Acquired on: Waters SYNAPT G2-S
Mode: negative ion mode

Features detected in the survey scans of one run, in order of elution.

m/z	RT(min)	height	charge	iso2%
391.013	7.29	3.8e2	-	-
257.012	7.29	3.1e2	-	-
348.185	7.29	2.4e2	-	-
226.145	7.31	3.4e3	-	-
252.160	7.31	1.4e3	-	-
582.270	7.31	6.1e2	-	-
323.152	7.31	4.1e2	-	-
296.185	7.31	3.0e2	-	-
237.149	7.31	2.9e2	-	-
527.033	7.31	2.8e2	-	-
575.086	7.31	2.5e2	-	-
290.143	7.32	1.3e3	-	-
231.033	7.32	8.0e2	-	-
311.186	7.32	5.7e2	-	-
314.107	7.32	4.7e2	-	-
195.044	7.32	3.5e2	-	-
204.981	7.32	3.2e2	-	-
279.160	7.32	2.5e2	-	-
283.117	7.32	2.1e2	-	-
252.042	7.35	1.9e3	-	-
288.000	7.35	1.0e3	-	-
223.039	7.35	5.6e2	-	-
365.197	7.35	5.5e2	-	-
312.128	7.35	4.2e2	-	-
141.972	7.35	2.7e2	-	-
327.108	7.35	2.4e2	-	-
109.029	7.35	2.0e2	-	-
253.144	7.37	2.6e3	1	-
413.218	7.37	2.4e3	-	-
273.076	7.37	5.7e2	-	-
384.160	7.37	5.0e2	-	-
297.076	7.37	4.8e2	-	-
258.991	7.39	3.5e3	-	-
525.034	7.39	2.3e3	1	-
496.273	7.39	2.3e3	1	8
377.033	7.39	1.7e3	1	-
254.996	7.39	1.3e3	-	-
393.028	7.39	1.2e3	-	-
264.124	7.39	1.2e3	-	-
533.233	7.39	5.3e2	-	-
175.039	7.39	4.8e2	-	-
393.154	7.39	4.2e2	-	-
310.136	7.39	3.5e2	-	-
182.999	7.39	2.8e2	-	-
362.983	7.39	2.3e2	-	-
270.047	7.39	2.3e2	-	-
462.134	7.39	2.2e2	-	-
473.134	7.40	1.0e3	-	-
193.087	7.40	8.2e2	-	-
377.198	7.40	6.0e2	-	-
353.032	7.40	5.9e2	-	-
507.183	7.40	5.5e2	-	-
534.235	7.40	4.0e2	-	-
354.127	7.40	2.7e2	-	-
282.052	7.40	2.5e2	-	-
343.073	7.40	2.4e2	-	-
367.011	7.40	2.2e2	-	-
469.165	7.40	2.1e2	-	-
1114.553	7.42	6.4e2	-	-
383.026	7.42	5.5e2	-	-
251.095	7.42	4.7e2	-	-
244.975	7.42	2.2e2	-	-
1067.543	7.44	8.7e2	-	-
470.186	7.44	6.8e2	-	-
381.190	7.44	5.2e2	-	-
499.178	7.44	3.8e2	-	-
380.974	7.46	2.6e3	1	10
344.152	7.46	1.4e3	-	-
285.038	7.46	7.4e2	-	-
314.052	7.46	4.0e2	-	-
301.017	7.46	3.5e2	-	-
309.133	7.47	1.3e3	-	-
364.997	7.47	9.4e2	1	-
239.165	7.47	9.0e2	-	-
481.172	7.47	3.9e2	-	-
195.070	7.47	2.1e2	-	-
407.007	7.49	2.1e3	1	-
353.123	7.49	1.2e3	-	-
364.184	7.49	6.3e2	-	-
259.993	7.49	4.0e2	-	-
339.198	7.49	2.9e2	-	-
345.157	7.51	3.0e2	-	-
588.213	7.51	2.9e2	-	-
207.069	7.54	8.8e2	-	-
302.144	7.54	3.2e2	-	-
214.964	7.54	2.9e2	-	-
311.222	7.55	2.4e3	-	-
284.032	7.55	2.0e3	-	-
349.038	7.55	8.0e2	-	-
400.995	7.55	5.7e2	-	-
363.181	7.57	2.6e3	-	-
351.181	7.57	1.4e3	1	-
290.142	7.57	1.0e3	-	-
395.207	7.57	9.9e2	-	-
527.043	7.57	2.9e2	-	-
267.029	7.57	2.5e2	-	-
405.191	7.57	2.1e2	-	-
183.102	7.59	2.2e3	1	-
571.040	7.59	3.8e2	-	-
277.106	7.59	3.0e2	-	-
187.006	7.59	3.0e2	-	-
251.091	7.59	2.9e2	-	-
954.441	7.59	2.4e2	-	-
379.210	7.59	2.3e2	-	-
329.106	7.60	1.9e3	1	-
199.996	7.60	6.5e2	-	-
353.106	7.60	6.2e2	-	-
313.065	7.60	4.5e2	-	-
314.106	7.60	3.2e2	-	-
499.172	7.60	3.1e2	-	-
310.205	7.60	2.5e2	-	-
270.052	7.60	2.2e2	-	-
547.015	7.62	5.4e2	-	-
499.176	7.62	3.4e2	-	-
358.132	7.64	4.3e2	-	-
309.208	7.64	4.2e2	-	-
953.434	7.64	3.0e2	-	-
499.216	7.64	2.6e2	1	-
309.205	7.66	6.5e2	-	-
193.089	7.66	5.2e2	-	-
367.038	7.66	2.3e2	-	-
349.165	7.67	1.6e3	1	-
359.062	7.67	8.3e2	1	-
555.045	7.67	4.7e2	-	-
365.195	7.67	4.4e2	-	-
361.164	7.67	4.3e2	-	-
313.110	7.67	3.2e2	-	-
343.048	7.67	2.1e2	-	-
309.100	7.69	1.3e3	1	-
309.171	7.69	4.1e2	-	-
777.373	7.69	2.8e2	-	-
527.034	7.69	2.8e2	-	-
311.148	7.72	4.2e2	-	-
474.086	7.72	2.6e2	-	-
253.049	7.74	3.7e2	-	-
386.161	7.74	2.2e2	-	-
777.367	7.75	4.0e2	1	-
514.069	7.75	2.9e2	-	-
351.053	7.77	1.1e3	-	-
301.156	7.77	5.1e2	-	-
378.011	7.77	2.5e2	-	-
792.389	7.77	2.4e2	-	-
313.237	7.79	3.5e3	1	-
351.180	7.79	2.0e3	1	-
281.100	7.79	2.8e2	-	-
188.985	7.79	2.8e2	-	-
793.398	7.79	2.8e2	1	-
809.410	7.79	2.2e2	-	-
809.394	7.80	4.5e2	-	-
293.138	7.82	2.0e3	1	-
275.095	7.82	5.0e2	-	-
313.060	7.84	3.9e2	-	-
777.359	7.84	2.1e2	-	-
414.157	7.86	3.8e2	-	-
446.092	7.86	2.1e2	-	-
313.237	7.87	2.2e3	-	-
323.021	7.87	5.2e2	-	-
414.152	7.87	2.7e2	-	-
283.060	7.90	2.5e3	1	-
268.038	7.90	7.0e2	-	-
134.894	7.90	3.6e2	-	-
311.222	7.92	9.0e2	1	-
266.146	7.92	5.6e2	-	-
265.144	7.94	3.5e3	1	-
385.078	7.94	6.0e2	1	-
333.134	7.94	2.0e2	-	-
351.181	7.95	1.3e3	-	-
236.095	7.95	3.4e2	-	-
403.046	7.95	2.6e2	-	-
296.095	7.95	2.2e2	-	-
355.121	7.97	1.0e3	-	-
411.978	7.97	3.6e2	-	-
398.127	7.97	3.2e2	-	-
277.001	7.97	2.3e2	-	-
335.186	7.99	6.9e2	-	-
377.196	7.99	4.8e2	-	-
351.018	7.99	4.5e2	-	-
514.075	7.99	3.1e2	-	-
361.078	8.00	1.8e3	1	11
214.965	8.00	3.1e2	-	-
186.929	8.00	2.3e2	-	-
321.206	8.00	2.1e2	-	-
280.973	8.02	6.6e2	-	-
303.125	8.02	5.1e2	-	-
259.064	8.02	4.5e2	-	-
328.158	8.02	3.3e2	-	-
279.124	8.02	3.2e2	-	-
895.392	8.02	2.5e2	1	-
315.252	8.04	7.3e2	-	-
631.383	8.04	6.6e2	-	-
305.141	8.04	6.3e2	1	-
313.238	8.04	5.8e2	-	-
232.975	8.06	6.8e2	-	-
339.199	8.06	3.8e2	-	-
254.957	8.08	2.1e2	-	-
275.059	8.10	6.9e2	-	-
541.028	8.10	5.2e2	1	-
375.182	8.10	2.1e2	-	-
342.137	8.12	3.6e2	-	-
309.206	8.12	2.5e2	-	-
315.253	8.15	2.6e3	-	-
538.312	8.15	1.8e3	-	-
237.112	8.15	1.0e3	-	-
723.381	8.15	5.3e2	-	-
377.160	8.15	3.6e2	-	-
792.396	8.15	2.6e2	-	-
327.217	8.15	2.2e2	-	-
638.330	8.17	1.4e3	-	-
702.277	8.17	7.8e2	1	-
295.227	8.17	7.7e2	-	-
265.147	8.17	3.9e2	-	-
443.207	8.17	2.7e2	-	-
311.167	8.17	2.1e2	-	-
524.278	8.19	8.2e2	-	-
333.167	8.19	4.7e2	-	-
526.031	8.19	2.5e2	-	-
476.278	8.20	3.4e3	-	-
209.084	8.20	9.3e2	-	-
117.928	8.20	2.4e2	-	-
271.227	8.22	7.0e2	-	-
238.116	8.22	2.7e2	-	-
351.181	8.24	8.1e2	1	-
365.195	8.24	3.7e2	-	-
792.388	8.24	3.7e2	-	-
334.175	8.24	2.6e2	-	-
612.329	8.27	1.8e3	-	-
525.279	8.27	5.2e2	-	-
775.352	8.28	2.5e2	-	-
309.173	8.28	2.2e2	-	-
387.094	8.30	1.0e3	1	-
279.232	8.32	2.2e3	-	-
345.134	8.32	3.5e2	-	-
390.142	8.32	3.3e2	-	-
347.187	8.32	2.7e2	-	-
225.076	8.32	2.6e2	-	-
333.170	8.34	1.6e3	1	-
602.358	8.34	1.5e3	-	-
307.154	8.34	1.4e3	1	-
249.113	8.34	9.0e2	-	-
554.303	8.34	5.9e2	-	-
112.985	8.34	5.7e2	-	-
391.176	8.34	4.2e2	-	-
304.158	8.34	2.6e2	-	-
181.086	8.34	2.2e2	-	-
525.030	8.35	7.3e2	-	-
347.152	8.37	3.4e2	-	-
498.289	8.39	1.3e3	1	-
444.079	8.39	9.3e2	-	-
337.236	8.39	5.2e2	-	-
702.282	8.39	2.1e2	-	-
480.130	8.39	2.1e2	-	-
422.326	8.40	9.9e2	-	-
689.314	8.40	3.6e2	-	-
464.102	8.40	2.5e2	-	-
484.075	8.40	2.1e2	1	-
412.140	8.42	1.5e3	1	-
446.079	8.42	4.8e2	-	-
792.393	8.42	3.1e2	-	-
450.166	8.42	2.0e2	-	-
216.853	8.45	3.9e2	-	-
317.210	8.47	4.2e2	-	-
118.924	8.47	2.0e2	-	-
311.168	8.48	2.0e2	-	-
293.212	8.50	2.1e3	1	-
365.196	8.50	3.8e2	-	-
361.202	8.50	3.1e2	-	-
194.905	8.50	3.1e2	-	-
670.406	8.52	1.2e3	-	-
595.288	8.52	8.3e2	1	-
367.212	8.52	5.2e2	-	-
214.965	8.52	2.8e2	-	-
363.181	8.54	1.4e3	1	-
346.164	8.54	3.4e2	-	-
263.131	8.54	2.7e2	-	-
297.244	8.55	1.5e3	-	-
313.238	8.55	7.9e2	-	-
269.212	8.55	3.2e2	-	-
493.034	8.55	2.3e2	-	-
263.128	8.57	6.2e2	-	-
371.244	8.57	5.8e2	-	-
373.165	8.59	8.1e2	1	-
279.124	8.59	2.2e2	-	-
419.171	8.59	2.0e2	-	-
255.231	8.60	1.1e3	-	-
112.985	8.60	8.1e2	-	-
342.138	8.63	1.5e3	1	-
791.385	8.63	9.4e2	-	-
493.038	8.65	4.1e2	-	-
955.450	8.65	2.7e2	-	-
529.067	8.67	3.4e2	-	-
230.996	8.67	2.4e2	-	-
293.178	8.67	2.2e2	-	-
377.271	8.68	2.6e2	-	-
281.248	8.72	5.3e2	-	-
793.393	8.72	5.1e2	1	-
252.131	8.72	3.6e2	-	-
547.020	8.74	2.1e2	-	-
112.985	8.77	3.4e2	-	-
363.214	8.77	2.4e2	-	-
295.227	8.79	2.5e3	1	-
251.128	8.79	1.2e3	-	-
349.003	8.83	2.0e2	-	-
793.401	8.85	5.8e2	-	-
321.045	8.85	3.0e2	-	-
447.134	8.88	3.9e2	-	-
433.234	8.88	2.4e2	-	-
554.346	8.90	8.9e2	-	-
595.292	8.90	2.4e2	-	-
367.247	8.92	3.7e2	-	-
792.387	8.94	4.3e2	-	-
269.046	8.95	2.3e2	-	-
378.012	8.95	2.0e2	-	-
433.234	9.00	5.7e2	1	-
228.977	9.00	2.5e2	-	-
610.371	9.02	2.1e3	1	-
955.454	9.02	3.4e2	1	-
550.348	9.02	2.9e2	-	-
297.242	9.03	1.6e3	1	-
345.169	9.07	3.6e2	-	-
568.361	9.08	2.1e3	-	-
295.225	9.10	3.8e2	-	-
595.288	9.10	3.5e2	-	-
636.387	9.10	3.1e2	-	-
296.946	9.10	2.6e2	-	-
351.125	9.12	1.3e3	-	-
429.262	9.12	2.9e2	-	-
257.211	9.12	2.6e2	-	-
281.137	9.12	2.3e2	-	-
347.185	9.20	3.6e3	1	4
361.202	9.20	1.5e3	-	-
453.200	9.20	4.8e2	-	-
717.360	9.20	4.0e2	-	-
481.315	9.20	2.3e2	-	-
526.038	9.20	2.1e2	-	-
571.287	9.22	8.6e2	-	-
283.262	9.22	4.4e2	-	-
521.261	9.23	3.8e2	-	-
251.130	9.25	3.9e2	-	-
109.029	9.27	2.0e2	-	-
423.171	9.27	2.0e2	-	-
228.981	9.27	2.0e2	-	-
339.126	9.29	5.5e2	-	-
118.924	9.29	3.0e2	-	-
183.950	9.34	3.4e2	-	-
333.007	9.34	2.2e2	-	-
791.378	9.37	3.2e2	-	-
437.327	9.38	3.0e2	-	-
431.194	9.38	2.5e2	-	-
271.227	9.40	3.0e3	-	-
467.215	9.40	5.9e2	1	-
265.147	9.40	3.6e2	-	-
547.017	9.40	2.5e2	-	-
557.007	9.40	2.2e2	-	-
362.205	9.42	1.1e3	-	-
299.258	9.42	7.2e2	-	-
429.265	9.42	6.9e2	-	-
427.178	9.42	3.1e2	-	-
171.957	9.42	2.3e2	-	-
554.382	9.43	3.1e2	-	-
157.051	9.43	2.1e2	-	-
541.026	9.45	3.0e2	-	-
253.217	9.47	2.8e3	-	-
351.148	9.47	8.3e2	-	-
280.973	9.47	7.1e2	-	-
363.209	9.47	3.1e2	-	-
429.188	9.47	2.8e2	-	-
140.939	9.50	7.6e2	-	-
131.036	9.52	4.5e2	-	-
330.175	9.57	7.8e2	1	-
377.272	9.57	3.7e2	-	-
377.194	9.57	2.4e2	-	-
363.180	9.57	2.3e2	-	-
269.044	9.57	2.0e2	-	-
347.220	9.58	3.7e3	-	-
351.218	9.58	2.5e3	1	-
194.906	9.58	5.2e2	-	-
409.235	9.58	2.8e2	-	-
551.246	9.58	2.4e2	-	-
433.190	9.58	2.3e2	-	-
401.159	9.58	2.0e2	-	-
143.036	9.60	2.0e2	-	-
431.190	9.62	2.8e2	-	-
380.900	9.62	2.3e2	-	-
122.034	9.63	2.1e2	-	-
182.048	9.63	2.1e2	-	-
157.052	9.65	2.5e2	-	-
106.041	9.65	2.5e2	-	-
381.175	9.65	2.0e2	-	-
199.995	9.69	4.4e2	-	-
151.012	9.69	2.6e2	-	-
279.232	9.70	6.6e2	-	-
335.177	9.70	2.5e2	-	-
525.035	9.73	9.3e2	-	-
377.197	9.73	2.3e2	-	-
367.158	9.75	1.5e3	-	-
189.039	9.77	4.8e2	-	-
439.186	9.77	3.4e2	1	-
238.836	9.78	2.7e2	-	-
228.979	9.78	2.6e2	-	-
541.031	9.80	4.0e2	-	-
